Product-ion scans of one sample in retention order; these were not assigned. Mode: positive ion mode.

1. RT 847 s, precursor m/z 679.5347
strong (>30%): 679.531
medium (5-30%): 677.522 676.593 676.540 677.433
weak (<5%): 677.590 346.255 275.163 121.099 189.127 248.178 303.194 307.264 491.479

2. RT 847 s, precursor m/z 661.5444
strong (>30%): 661.538 658.544 659.527
medium (5-30%): 658.491 641.560
weak (<5%): 192.203 657.526 117.088 247.841 307.265 418.472 263.222 571.491 611.048

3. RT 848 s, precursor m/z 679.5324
strong (>30%): 679.537
medium (5-30%): 677.510 676.594 677.557 676.537
weak (<5%): 677.416 677.592 374.281 372.264 677.450 307.259 344.224 642.897 613.501

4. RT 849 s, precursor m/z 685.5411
strong (>30%): 685.541
medium (5-30%): 682.547 683.553 683.513
weak (<5%): 263.158 681.535 545.428 224.074 642.450 481.413 683.420 265.146 617.524 375.284

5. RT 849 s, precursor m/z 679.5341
strong (>30%): 679.535
medium (5-30%): 677.506 676.584
weak (<5%): 676.515 677.585 677.434 676.459 346.244 366.004 614.504 190.124 617.539 101.067 159.119

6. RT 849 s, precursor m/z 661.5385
strong (>30%): 661.539 659.520 658.545
medium (5-30%): 657.531
weak (<5%): 101.067 419.364 447.310 135.084 215.150 263.167 186.124 262.176 284.242 525.466

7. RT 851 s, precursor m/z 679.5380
strong (>30%): 679.535
medium (5-30%): 677.513 676.581 346.257
weak (<5%): 677.607 677.468 138.065 372.268 194.132 331.257 339.249 512.862 633.564 323.155

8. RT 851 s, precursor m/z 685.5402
strong (>30%): 685.540
medium (5-30%): 682.551 683.522
weak (<5%): 682.484 681.543 614.511 649.488 251.163 251.188 279.169 618.515 338.244 263.161 668.529

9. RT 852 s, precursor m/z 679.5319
strong (>30%): 679.534
medium (5-30%): 677.516 676.555
weak (<5%): 275.159 613.516 292.298 374.276 173.123 677.009 608.470 174.116 363.285 583.164 615.546

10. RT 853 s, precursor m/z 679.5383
strong (>30%): 679.539
medium (5-30%): 677.511 613.480
weak (<5%): 676.569 307.266 372.261 615.539 303.192 537.476 105.069 107.080 259.173 559.172 344.228

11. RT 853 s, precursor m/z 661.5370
strong (>30%): 661.538 658.549
medium (5-30%): 659.535 302.207 657.555
weak (<5%): 658.468 157.101 571.520 389.250 591.487 621.434 99.076 335.295 438.282

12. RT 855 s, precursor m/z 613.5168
strong (>30%): 613.519 611.505
medium (5-30%): 610.522 610.495
weak (<5%): 471.382 223.136 610.573 347.294 610.332 101.094 472.379 427.384 258.204 163.147

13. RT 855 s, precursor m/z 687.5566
strong (>30%): 687.554 685.540
medium (5-30%): 684.512
weak (<5%): 684.566 617.514 667.462 223.132 263.163 613.515 243.213 647.603 307.700 685.393 488.415

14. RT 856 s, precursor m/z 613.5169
strong (>30%): 613.517 611.502
medium (5-30%): 610.512 610.582 611.588
weak (<5%): 593.578 251.163 282.284 197.133 512.416 611.433 235.229 320.968 149.108

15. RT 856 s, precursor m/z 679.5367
strong (>30%): 679.543
medium (5-30%): 676.592 677.503 676.547 262.153
weak (<5%): 617.545 677.426 613.471 641.558 195.177 660.024 356.274 537.487 631.536

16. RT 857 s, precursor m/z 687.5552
strong (>30%): 687.558 685.537
medium (5-30%): 617.522 684.570 101.070 618.504 263.169 685.426
weak (<5%): 273.177 447.386 519.404 667.470 204.150 219.187

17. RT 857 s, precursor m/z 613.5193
strong (>30%): 613.515 611.502
medium (5-30%): 610.496 189.165 610.593 611.602
weak (<5%): 97.063 593.564 596.530 245.243 334.295 293.284 415.105 493.499

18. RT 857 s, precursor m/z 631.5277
strong (>30%): 629.516 631.526
medium (5-30%): 628.501 333.275 151.147 201.156
weak (<5%): 629.446 571.511 592.451 565.454 562.529 307.261 485.405 585.504

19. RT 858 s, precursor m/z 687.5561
strong (>30%): 687.554 685.543
weak (<5%): 684.578 684.531 223.131 685.431 617.510 617.522 618.518 487.422 161.092 362.285 425.359 596.547

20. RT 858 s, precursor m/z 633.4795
strong (>30%): 633.485 631.530 630.517 631.477
medium (5-30%): 324.205 615.548 307.262 616.527 568.476 83.056 531.428 344.913 362.244 597.834

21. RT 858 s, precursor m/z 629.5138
strong (>30%): 629.516
medium (5-30%): 627.502 626.476 267.135 326.222 227.110 583.474 622.831 626.645 627.032 291.236 562.488 591.482
weak (<5%): 585.489

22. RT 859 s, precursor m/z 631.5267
strong (>30%): 629.508 631.530
medium (5-30%): 629.446 628.499 617.544 531.443 307.261 267.135 585.491 321.249 563.440 309.247 387.373 297.262

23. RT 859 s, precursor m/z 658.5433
strong (>30%): 655.528 656.533
medium (5-30%): 658.545

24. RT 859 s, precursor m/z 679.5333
strong (>30%): 679.532
medium (5-30%): 677.510 677.458 123.114 333.286 496.314 677.414 344.236 372.267 233.156 303.207
weak (<5%): 287.206 675.542 467.273

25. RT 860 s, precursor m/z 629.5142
strong (>30%): 629.509
medium (5-30%): 627.499 544.490
weak (<5%): 241.121 626.395 429.714 587.531 293.252 431.382 141.124 569.418 201.167 308.260 587.718

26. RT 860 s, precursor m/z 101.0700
strong (>30%): 101.070
medium (5-30%): 79.496

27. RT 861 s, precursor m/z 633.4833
strong (>30%): 633.485 631.528 630.514
medium (5-30%): 631.464 571.507 615.532 201.151 569.496 617.581 164.149 307.273 324.212 431.372 593.484

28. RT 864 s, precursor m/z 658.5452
strong (>30%): 655.530 656.530
medium (5-30%): 658.550
weak (<5%): 263.166

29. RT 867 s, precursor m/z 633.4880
strong (>30%): 633.485 631.528
medium (5-30%): 630.511 326.234 431.385 227.103 307.260
weak (<5%): 629.512 325.228 617.563 309.285 551.503 631.428 263.239

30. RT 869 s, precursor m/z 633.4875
strong (>30%): 633.487 631.529
medium (5-30%): 630.517 631.464 324.208 241.121
weak (<5%): 617.570 101.072 330.256 322.232 268.138 227.103 565.464 253.114

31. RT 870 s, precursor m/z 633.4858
strong (>30%): 633.484
medium (5-30%): 631.524 630.513 324.204 326.225 325.208
weak (<5%): 267.136 567.480 328.234 617.562 618.547 565.468 285.230 468.311

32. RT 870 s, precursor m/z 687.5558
strong (>30%): 687.554
medium (5-30%): 684.560 685.539
weak (<5%): 617.515 447.386 101.070 263.156 587.462 685.422 223.131 684.760 679.812 448.379 685.766

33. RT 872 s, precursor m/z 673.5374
strong (>30%): 673.537 671.524
medium (5-30%): 634.492 633.477 671.463 670.566
weak (<5%): 635.509 108.090 81.067 265.222 670.473 101.092 628.448 363.240

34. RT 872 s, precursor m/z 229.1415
strong (>30%): 163.961 190.101 181.977 184.882 188.144 211.121 189.115 185.098 213.205

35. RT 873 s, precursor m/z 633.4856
strong (>30%): 633.485
medium (5-30%): 631.528 630.513 324.202
weak (<5%): 631.476 267.137 227.105 631.585 174.064 326.223 242.128 325.207 615.534 281.148

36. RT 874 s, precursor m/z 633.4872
strong (>30%): 633.485
medium (5-30%): 631.525 630.516 324.207 267.135
weak (<5%): 631.478 326.224 567.476 103.984 631.343 116.989 617.535 160.049 570.526

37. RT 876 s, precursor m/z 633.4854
strong (>30%): 633.481
medium (5-30%): 631.529 630.522
weak (<5%): 267.134 324.204 631.455 159.041 187.071 447.289 615.545 131.093 630.602 618.954 226.958

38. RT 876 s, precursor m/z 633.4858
strong (>30%): 633.484
medium (5-30%): 631.524 630.517 324.203
weak (<5%): 227.102 267.136 325.209 95.084 277.219 565.455 135.123 226.945 268.141 133.106

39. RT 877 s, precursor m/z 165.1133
strong (>30%): 165.115 124.087 148.088 125.078
medium (5-30%): 83.062 126.075 147.095 135.963 123.090
weak (<5%): 118.959

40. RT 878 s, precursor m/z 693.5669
strong (>30%): 693.567
medium (5-30%): 690.569
weak (<5%): 691.585 101.070 691.549 689.568 633.485 691.447 667.459 163.153 649.398 668.134 158.966 228.814

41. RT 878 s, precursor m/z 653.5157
strong (>30%): 653.514
medium (5-30%): 617.555 634.538 346.252 345.243 571.508 618.572 133.103 287.163
weak (<5%): 651.498 650.608 101.069 615.544 344.238

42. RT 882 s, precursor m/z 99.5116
strong (>30%): 97.008
medium (5-30%): 98.006 88.003 96.007 89.002 78.997
weak (<5%): 76.930

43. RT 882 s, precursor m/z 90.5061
strong (>30%): 88.003 87.003 78.998
medium (5-30%): 79.019 82.996 87.079 77.997

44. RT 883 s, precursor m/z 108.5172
strong (>30%): 87.003 96.009 98.013
medium (5-30%): 97.010 105.022 86.003 100.014 89.907 77.998 77.943 78.994
weak (<5%): 82.996 88.002 99.017

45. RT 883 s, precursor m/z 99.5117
strong (>30%): 97.009 88.005
medium (5-30%): 78.997 87.003 89.001 98.007 96.009 74.938 91.007 90.949
weak (<5%): 97.938

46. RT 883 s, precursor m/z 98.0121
strong (>30%): 88.004 78.998 96.009 98.010 87.003
medium (5-30%): 74.937 95.994 92.999 77.995 94.001 87.081 86.895 90.939 86.005

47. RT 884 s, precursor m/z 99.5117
strong (>30%): 97.009 87.003 88.004
medium (5-30%): 96.011 98.006 89.001 78.997 78.002
weak (<5%): 74.933 77.988 79.998 90.944 93.954

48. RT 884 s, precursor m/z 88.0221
strong (>30%): 77.996

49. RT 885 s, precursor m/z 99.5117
strong (>30%): 88.003 97.010 87.004 96.009
medium (5-30%): 98.008 88.022 88.990 78.998 89.002

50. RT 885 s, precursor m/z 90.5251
strong (>30%): 87.003 88.004 88.021
medium (5-30%): 79.015 80.019 77.998 78.997 89.002

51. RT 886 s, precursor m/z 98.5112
strong (>30%): 97.009 87.003
medium (5-30%): 88.002 96.008 77.997 95.980 89.035 88.021 88.066 90.945

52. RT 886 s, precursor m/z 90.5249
strong (>30%): 87.004 88.003 88.022
medium (5-30%): 79.016 79.000 77.998 79.997
weak (<5%): 83.993 81.932

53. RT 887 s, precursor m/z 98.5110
strong (>30%): 88.004 96.010 87.001 97.010
medium (5-30%): 88.085 77.996

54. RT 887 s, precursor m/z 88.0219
strong (>30%): 77.998

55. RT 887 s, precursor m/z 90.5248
strong (>30%): 87.003
medium (5-30%): 88.002 79.016 88.024 78.997 89.000

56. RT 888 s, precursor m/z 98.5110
strong (>30%): 87.002 88.003 96.009 97.009
medium (5-30%): 79.015 86.026 89.001 77.997

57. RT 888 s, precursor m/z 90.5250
strong (>30%): 87.003
medium (5-30%): 88.022 88.997 79.016 82.012 77.996 88.002

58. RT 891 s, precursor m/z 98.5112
strong (>30%): 87.003 96.008
medium (5-30%): 77.997 86.005 90.943 97.010
weak (<5%): 87.103 88.008 88.948 89.949 89.008

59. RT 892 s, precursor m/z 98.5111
strong (>30%): 87.003 96.009
medium (5-30%): 90.948 88.003 77.998
weak (<5%): 86.006 95.011 96.048

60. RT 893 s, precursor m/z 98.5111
strong (>30%): 87.003 96.008
medium (5-30%): 86.004 77.998
weak (<5%): 90.946 95.011

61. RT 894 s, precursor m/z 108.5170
strong (>30%): 87.003 96.008
medium (5-30%): 77.998 105.014
weak (<5%): 86.005

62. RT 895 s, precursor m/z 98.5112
strong (>30%): 87.003 96.009
medium (5-30%): 77.997 90.947 86.005 95.009
weak (<5%): 88.004

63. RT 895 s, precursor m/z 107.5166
strong (>30%): 93.019 86.004 105.031 84.014
medium (5-30%): 95.010 86.977 104.015 85.011 96.011 87.005 98.090 76.999 97.952 75.006

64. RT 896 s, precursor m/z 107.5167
strong (>30%): 93.019 95.012
medium (5-30%): 102.026 84.014 86.006 75.010 104.040 105.024 87.001 77.000
weak (<5%): 97.990 97.953 93.127 98.949

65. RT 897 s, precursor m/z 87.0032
strong (>30%): 87.003
medium (5-30%): 77.999
weak (<5%): 84.957 78.029 82.985 77.000 84.013 81.932

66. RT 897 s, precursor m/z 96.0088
strong (>30%): 87.003 96.008
medium (5-30%): 86.004 90.947 77.997

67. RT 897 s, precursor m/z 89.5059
strong (>30%): 87.003
medium (5-30%): 77.998 86.005

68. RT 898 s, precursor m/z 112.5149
strong (>30%): 90.946 87.003 97.010 88.003 100.943 106.015 98.007 99.014 99.947 89.003
medium (5-30%): 108.958 107.012 96.008 88.951

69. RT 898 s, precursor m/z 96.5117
strong (>30%): 87.003
medium (5-30%): 90.946 77.999 86.005
weak (<5%): 93.019

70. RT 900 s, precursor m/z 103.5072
strong (>30%): 88.023 79.017
medium (5-30%): 97.027 87.989 93.957 100.031 78.030 88.951 92.948

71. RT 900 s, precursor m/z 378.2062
strong (>30%): 355.194 335.172 336.170 337.188
medium (5-30%): 353.189 326.047 298.828 308.732 127.886 246.812 176.014 179.019 356.193 195.013

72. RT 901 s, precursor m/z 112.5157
strong (>30%): 90.947 99.013 97.009 87.003 88.003 100.942
medium (5-30%): 89.004 98.009 93.019 96.010 106.015 108.956 99.948 109.015

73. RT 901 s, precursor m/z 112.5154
strong (>30%): 99.014 97.009 87.004 90.945 100.944 88.003 96.010
medium (5-30%): 93.020 106.013 78.997 84.014 78.000 109.018 99.948

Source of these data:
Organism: Mus musculus
Mass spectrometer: maXis
Preparation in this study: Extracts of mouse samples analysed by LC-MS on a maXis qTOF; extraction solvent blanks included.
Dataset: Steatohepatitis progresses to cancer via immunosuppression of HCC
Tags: HCC, NAFLD, NASH
